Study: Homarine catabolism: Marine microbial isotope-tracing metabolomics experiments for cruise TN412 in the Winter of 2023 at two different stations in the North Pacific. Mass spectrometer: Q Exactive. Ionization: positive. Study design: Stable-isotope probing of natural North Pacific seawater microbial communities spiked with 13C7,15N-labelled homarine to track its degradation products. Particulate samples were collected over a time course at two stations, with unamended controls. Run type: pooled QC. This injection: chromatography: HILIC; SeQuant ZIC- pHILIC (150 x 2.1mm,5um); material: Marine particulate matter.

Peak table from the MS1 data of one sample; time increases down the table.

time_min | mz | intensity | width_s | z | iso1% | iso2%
23.28 | 134.955 | 2.8e4 | 44 | - | - | -
23.30 | 74.061 | 1.6e5 | 9 | - | - | -
23.30 | 135.102 | 4.1e4 | 24 | - | - | -
23.30 | 260.912 | 2.4e4 | 54 | - | - | -
23.31 | 102.014 | 2.0e5 | 64 | - | - | -
23.31 | 174.947 | 1.1e5 | 46 | - | - | -
23.31 | 156.987 | 5.9e4 | 41 | - | - | -
23.31 | 236.898 | 5.7e4 | 49 | - | - | -
23.31 | 220.920 | 3.2e4 | 37 | - | - | -
23.31 | 152.965 | 2.9e4 | 44 | - | - | -
23.31 | 155.982 | 2.8e4 | 35 | - | - | -
23.31 | 154.948 | 2.2e4 | 27 | - | - | -
23.33 | 141.051 | 8.3e4 | 93 | - | - | -
23.33 | 137.984 | 8.1e4 | 21 | - | - | -
23.33 | 122.007 | 6.0e4 | 42 | - | - | -
23.33 | 85.077 | 5.4e4 | 8 | - | - | -
23.33 | 156.003 | 4.2e4 | 54 | - | - | -
23.33 | 142.948 | 3.9e4 | 28 | - | - | -
23.33 | 278.941 | 2.5e4 | 39 | - | - | -
23.34 | 274.919 | 2.6e4 | 46 | - | - | -
23.38 | 118.087 | 1.5e5 | 9 | 1 | 7 | -
23.38 | 98.072 | 1.5e5 | 11 | - | - | -
23.39 | 96.024 | 5.8e4 | 51 | - | - | -
23.39 | 240.919 | 3.1e4 | 32 | - | - | -
23.41 | 214.940 | 1.1e5 | 59 | - | - | -
23.43 | 100.076 | 1.4e5 | 20 | 1 | 8 | -
23.43 | 95.040 | 4.1e4 | 27 | - | - | -
23.43 | 118.006 | 2.3e4 | 33 | - | - | -
23.43 | 300.923 | 2.2e4 | 32 | - | - | -
23.46 | 282.926 | 2.8e4 | 41 | - | - | -
23.47 | 174.001 | 8.6e4 | 65 | - | - | -
23.49 | 178.969 | 1.0e5 | 64 | - | - | -
23.49 | 278.928 | 4.3e4 | 70 | - | - | -
23.49 | 233.968 | 4.0e4 | 61 | - | - | -
23.49 | 274.907 | 3.7e4 | 10 | - | - | -
23.50 | 273.960 | 3.6e4 | 101 | - | - | -
23.52 | 198.906 | 2.2e4 | 43 | - | - | -
23.54 | 77.039 | 1.2e5 | 34 | - | - | -
23.54 | 274.944 | 4.3e4 | 137 | - | - | -
23.54 | 78.014 | 3.0e4 | 48 | - | - | -
23.56 | 195.983 | 3.2e4 | 33 | - | - | -
23.57 | 74.061 | 1.5e5 | 5 | - | - | -
23.57 | 142.006 | 3.5e4 | 25 | - | - | -
23.59 | 155.990 | 3.3e4 | 41 | - | - | -
23.59 | 266.923 | 3.3e4 | 33 | - | - | -
23.60 | 200.951 | 1.0e5 | 68 | - | - | -
23.60 | 240.943 | 7.9e4 | 36 | - | - | -
23.60 | 127.076 | 4.0e4 | 17 | - | - | -
23.62 | 95.040 | 3.5e4 | 19 | - | - | -
23.63 | 100.076 | 1.4e5 | 13 | - | - | -
23.63 | 99.532 | 2.4e4 | 34 | - | - | -
23.63 | 180.940 | 2.3e4 | 55 | - | - | -
23.65 | 100.025 | 7.4e4 | 64 | - | - | -
23.66 | 362.898 | 2.9e4 | 34 | - | - | -
23.68 | 300.910 | 3.7e4 | 34 | - | - | -
23.70 | 74.061 | 1.9e5 | 6 | - | - | -
23.71 | 77.039 | 1.4e5 | 10 | - | - | -
23.71 | 228.951 | 3.4e4 | 48 | - | - | -
23.71 | 123.081 | 2.3e4 | 27 | - | - | -
23.73 | 218.949 | 1.2e5 | 140 | - | - | -
23.73 | 142.948 | 5.2e4 | 24 | - | - | -
23.73 | 184.962 | 3.4e4 | 30 | - | - | -
23.73 | 306.915 | 2.2e4 | 25 | - | - | -
23.76 | 320.904 | 2.2e4 | 17 | - | - | -
23.77 | 280.911 | 8.4e4 | 50 | - | - | -
23.77 | 164.930 | 7.5e4 | 24 | - | - | -
23.77 | 97.008 | 6.5e4 | 59 | - | - | -
23.77 | 124.087 | 5.9e4 | 26 | - | - | -
23.77 | 120.973 | 5.3e4 | 67 | - | - | -
23.77 | 284.921 | 3.5e4 | 26 | - | - | -
23.77 | 113.060 | 3.3e4 | 47 | - | - | -
23.77 | 240.931 | 3.2e4 | 23 | - | - | -
23.77 | 346.883 | 3.1e4 | 17 | - | - | -
23.77 | 302.869 | 2.9e4 | 43 | - | - | -
23.79 | 268.894 | 1.9e5 | 23 | - | - | -
23.79 | 206.943 | 9.5e4 | 26 | - | - | -
23.79 | 186.912 | 4.6e4 | 22 | - | - | -
23.79 | 280.936 | 3.5e4 | 23 | - | - | -
23.79 | 250.892 | 2.9e4 | 22 | - | - | -
23.79 | 306.903 | 2.7e4 | 14 | - | - | -
23.80 | 98.072 | 1.6e5 | 27 | - | - | -
23.80 | 186.944 | 8.9e4 | 38 | 1 | 18 | -
23.80 | 250.933 | 3.7e4 | 20 | - | - | -
23.80 | 139.075 | 3.1e4 | 41 | - | - | -
23.80 | 127.075 | 2.7e4 | 7 | - | - | -
23.82 | 226.936 | 5.4e4 | 23 | - | - | -
23.82 | 162.954 | 4.6e4 | 26 | - | - | -
23.82 | 272.915 | 2.4e4 | 17 | - | - | -
23.84 | 234.134 | 2.6e4 | 21 | - | - | -
23.87 | 100.076 | 1.5e5 | 13 | - | - | -
23.88 | 308.886 | 1.1e5 | 22 | - | - | -
23.90 | 104.071 | 1.8e5 | 7 | - | - | -
23.90 | 292.908 | 6.5e4 | 19 | - | - | -
23.90 | 440.830 | 4.4e4 | 14 | - | - | -
23.90 | 546.794 | 3.6e4 | 15 | - | - | -
23.90 | 226.904 | 3.5e4 | 23 | - | - | -
23.90 | 334.865 | 3.5e4 | 25 | - | - | -
23.91 | 414.850 | 4.0e4 | 19 | - | - | -
23.93 | 127.112 | 3.4e4 | 29 | - | - | -
23.93 | 127.075 | 3.2e4 | 8 | - | - | -
23.93 | 484.844 | 2.3e4 | 13 | - | - | -
23.95 | 124.087 | 5.4e4 | 5 | - | - | -
23.95 | 356.898 | 3.1e4 | 16 | - | - | -
23.95 | 129.128 | 3.1e4 | 26 | - | - | -
23.95 | 438.859 | 2.3e4 | 12 | - | - | -
23.95 | 352.900 | 2.3e4 | 17 | - | - | -
23.96 | 102.092 | 1.7e5 | 105 | - | - | -
23.96 | 374.858 | 7.9e4 | 19 | - | - | -
23.96 | 142.004 | 5.9e4 | 37 | - | - | -
23.96 | 444.852 | 3.1e4 | 13 | - | - | -
23.96 | 233.122 | 2.8e4 | 20 | - | - | -
23.96 | 378.905 | 2.6e4 | 22 | - | - | -
23.96 | 185.117 | 2.6e4 | 49 | - | - | -
23.96 | 99.092 | 2.2e4 | 23 | - | - | -
23.96 | 153.128 | 2.2e4 | 33 | - | - | -
23.98 | 141.091 | 4.1e4 | 40 | - | - | -
23.98 | 467.844 | 3.9e4 | 7 | - | - | -
23.98 | 202.946 | 3.4e4 | 19 | - | - | -
23.98 | 487.839 | 3.1e4 | 9 | - | - | -
23.98 | 434.858 | 2.7e4 | 11 | - | - | -
23.98 | 480.822 | 2.4e4 | 13 | - | - | -
23.98 | 475.826 | 2.3e4 | 8 | - | - | -
23.99 | 124.087 | 6.3e4 | 7 | - | - | -
23.99 | 114.067 | 4.5e4 | 12 | - | - | -
23.99 | 509.835 | 3.4e4 | 8 | - | - | -
23.99 | 540.835 | 3.1e4 | 9 | - | - | -
23.99 | 593.817 | 2.9e4 | 4 | - | - | -
24.01 | 103.087 | 1.1e5 | 14 | - | - | -
24.01 | 101.071 | 1.0e5 | 14 | - | - | -
24.01 | 76.040 | 5.1e4 | 15 | - | - | -
24.01 | 122.072 | 5.0e4 | 13 | - | - | -
24.01 | 531.817 | 4.0e4 | 12 | - | - | -
24.01 | 128.082 | 3.0e4 | 7 | - | - | -
24.01 | 358.880 | 2.9e4 | 20 | - | - | -
24.01 | 151.097 | 2.5e4 | 9 | - | - | -
24.01 | 91.051 | 2.3e4 | 23 | - | - | -
24.01 | 174.113 | 2.2e4 | 7 | - | - | -
24.02 | 170.027 | 5.5e4 | 50 | - | - | -
24.02 | 123.056 | 4.6e4 | 11 | - | - | -
24.02 | 72.045 | 3.4e4 | 23 | - | - | -
24.02 | 138.066 | 2.9e4 | 13 | - | - | -
24.02 | 485.828 | 2.2e4 | 7 | - | - | -
24.04 | 112.062 | 7.8e4 | 13 | - | - | -
24.04 | 90.526 | 3.7e4 | 7 | - | - | -
24.06 | 95.061 | 4.8e4 | 16 | - | - | -
24.06 | 111.056 | 3.9e4 | 35 | - | - | -
24.06 | 115.076 | 3.8e4 | 37 | - | - | -
24.06 | 167.107 | 3.8e4 | 46 | - | - | -
24.06 | 157.122 | 2.8e4 | 35 | - | - | -
24.06 | 183.102 | 2.8e4 | 17 | - | - | -
24.06 | 121.101 | 2.4e4 | 33 | - | - | -
24.06 | 115.087 | 2.2e4 | 7 | - | - | -
24.07 | 233.112 | 1.9e5 | 53 | - | - | -
24.07 | 142.004 | 7.8e4 | 11 | - | - | -
24.07 | 171.138 | 3.9e4 | 8 | - | - | -
24.07 | 213.278 | 3.3e4 | 16 | - | - | -
24.07 | 217.098 | 2.8e4 | 7 | - | - | -
24.07 | 125.060 | 2.8e4 | 6 | - | - | -
24.07 | 228.105 | 2.7e4 | 41 | - | - | -
24.07 | 79.022 | 2.5e4 | 31 | - | - | -
24.07 | 186.185 | 2.5e4 | 11 | - | - | -
24.09 | 84.056 | 7.5e4 | 23 | - | - | -
24.09 | 91.042 | 5.1e4 | 89 | - | - | -
24.09 | 97.040 | 4.5e4 | 10 | - | - | -
24.09 | 98.061 | 3.1e4 | 9 | - | - | -
24.09 | 88.051 | 3.1e4 | 18 | - | - | -
24.09 | 159.023 | 3.0e4 | 5 | - | - | -
24.09 | 75.064 | 2.3e4 | 10 | - | - | -
24.09 | 110.061 | 2.2e4 | 16 | - | - | -
24.10 | 104.071 | 2.0e5 | 23 | - | - | -
24.10 | 160.023 | 1.6e5 | 35 | - | - | -
24.10 | 105.045 | 1.1e5 | 22 | - | - | -
24.10 | 100.980 | 4.8e4 | 5 | - | - | -
24.10 | 117.066 | 3.8e4 | 15 | - | - | -
24.10 | 102.055 | 3.8e4 | 16 | - | - | -
24.10 | 127.112 | 3.7e4 | 8 | - | - | -
24.10 | 171.102 | 2.8e4 | 30 | - | - | -
24.10 | 112.051 | 2.8e4 | 21 | - | - | -
24.12 | 70.066 | 9.4e4 | 23 | - | - | -
24.12 | 199.169 | 5.8e4 | 15 | - | - | -
24.12 | 833.784 | 5.3e4 | 5 | - | - | -
24.12 | 126.066 | 3.1e4 | 9 | - | - | -
24.13 | 86.061 | 2.0e5 | 58 | - | - | -
24.13 | 217.089 | 2.0e5 | 56 | - | - | -
24.13 | 226.054 | 7.9e4 | 31 | - | - | -
24.13 | 115.095 | 7.5e4 | 24 | - | - | -
24.13 | 107.071 | 6.1e4 | 46 | - | - | -
24.13 | 84.045 | 3.7e4 | 15 | - | - | -
24.15 | 215.164 | 5.1e4 | 10 | - | - | -
24.15 | 73.066 | 4.4e4 | 15 | - | - | -
24.16 | 136.022 | 7.8e4 | 95 | - | - | -
24.16 | 106.972 | 6.8e4 | 5 | - | - | -
24.16 | 109.102 | 5.8e4 | 9 | - | - | -
24.16 | 107.086 | 5.4e4 | 53 | - | - | -
24.16 | 101.060 | 4.5e4 | 10 | - | - | -
24.16 | 97.077 | 4.4e4 | 16 | - | - | -
24.16 | 158.154 | 3.9e4 | 20 | - | - | -
24.20 | 210.058 | 1.6e5 | 58 | - | - | -
24.20 | 113.071 | 1.3e5 | 7 | - | - | -
24.20 | 374.858 | 1.0e5 | 5 | - | - | -
24.20 | 142.996 | 6.5e4 | 23 | - | - | -
24.20 | 94.066 | 6.2e4 | 31 | - | - | -
24.21 | 136.950 | 9.1e4 | 11 | - | - | -
24.21 | 116.071 | 8.8e4 | 11 | - | - | -
24.23 | 286.928 | 1.2e5 | 7 | - | - | -
24.23 | 308.886 | 1.1e5 | 9 | - | - | -
24.24 | 212.033 | 1.2e5 | 11 | - | - | -
24.27 | 268.894 | 1.9e5 | 17 | - | - | -
24.29 | 186.944 | 1.1e5 | 11 | - | - | -
24.30 | 895.786 | 2.0e5 | 6 | - | - | -
24.30 | 169.980 | 1.3e5 | 8 | - | - | -
24.30 | 124.083 | 9.7e4 | 8 | - | - | -
24.32 | 144.927 | 1.6e5 | 9 | - | - | -
24.35 | 572.820 | 1.5e5 | 11 | - | - | -
24.36 | 215.088 | 2.0e5 | 14 | - | - | -
24.38 | 129.335 | 1.8e5 | 11 | - | - | -
24.41 | 359.922 | 2.1e5 | 14 | - | - | -
24.41 | 98.072 | 2.0e5 | 41 | - | - | -
24.44 | 186.957 | 1.6e5 | 6 | - | - | -
24.48 | 699.798 | 2.1e5 | 14 | - | - | -
24.48 | 216.097 | 1.5e5 | 6 | - | - | -
24.51 | 613.841 | 1.9e5 | 14 | - | - | -
24.54 | 129.062 | 2.0e5 | 38 | - | - | -
24.54 | 217.089 | 1.9e5 | 10 | - | - | -
24.54 | 509.349 | 1.8e5 | 7 | - | - | -
24.56 | 719.305 | 1.6e5 | 11 | - | - | -
24.59 | 359.922 | 2.1e5 | 20 | - | - | -
24.59 | 447.348 | 2.0e5 | 10 | - | - | -
24.59 | 866.758 | 2.0e5 | 27 | - | - | -
24.59 | 498.358 | 1.9e5 | 17 | - | - | -
24.59 | 129.031 | 1.8e5 | 9 | - | - | -
24.59 | 102.975 | 1.8e5 | 17 | - | - | -
24.60 | 128.876 | 1.4e5 | 5 | - | - | -
24.62 | 414.376 | 1.8e5 | 6 | - | - | -
24.63 | 848.721 | 1.8e5 | 8 | - | - | -
24.65 | 82.027 | 1.9e5 | 16 | - | - | -
24.66 | 129.052 | 2.0e5 | 8 | - | - | -
24.66 | 317.916 | 1.6e5 | 9 | - | - | -
24.68 | 529.358 | 2.1e5 | 20 | - | - | -
24.68 | 507.376 | 1.8e5 | 10 | - | - | -
24.72 | 425.366 | 2.1e5 | 22 | - | - | -
24.72 | 666.823 | 1.8e5 | 8 | - | - | -
24.75 | 659.779 | 1.5e5 | 5 | - | - | -
24.77 | 740.818 | 2.0e5 | 16 | - | - | -
24.78 | 169.980 | 1.0e5 | 7 | - | - | -
24.81 | 128.846 | 1.2e5 | 6 | - | - | -
24.86 | 180.964 | 1.6e5 | 9 | - | - | -
24.86 | 212.033 | 1.2e5 | 8 | - | - | -
24.88 | 62.061 | 1.1e5 | 8 | - | - | -
24.88 | 100.113 | 9.1e4 | 7 | - | - | -
24.89 | 113.116 | 1.6e5 | 16 | - | - | -
24.89 | 129.335 | 9.3e4 | 5 | - | - | -
24.91 | 268.894 | 1.7e5 | 9 | - | - | -
24.91 | 484.896 | 1.2e5 | 9 | - | - | -
24.91 | 186.944 | 9.7e4 | 5 | - | - | -
24.91 | 122.072 | 5.2e4 | 6 | - | - | -
24.92 | 112.980 | 1.6e5 | 9 | - | - | -
24.94 | 104.071 | 1.6e5 | 11 | - | - | -
24.94 | 118.087 | 1.5e5 | 9 | - | - | -
24.94 | 96.958 | 1.0e5 | 6 | - | - | -
24.96 | 89.072 | 5.2e4 | 4 | - | - | -
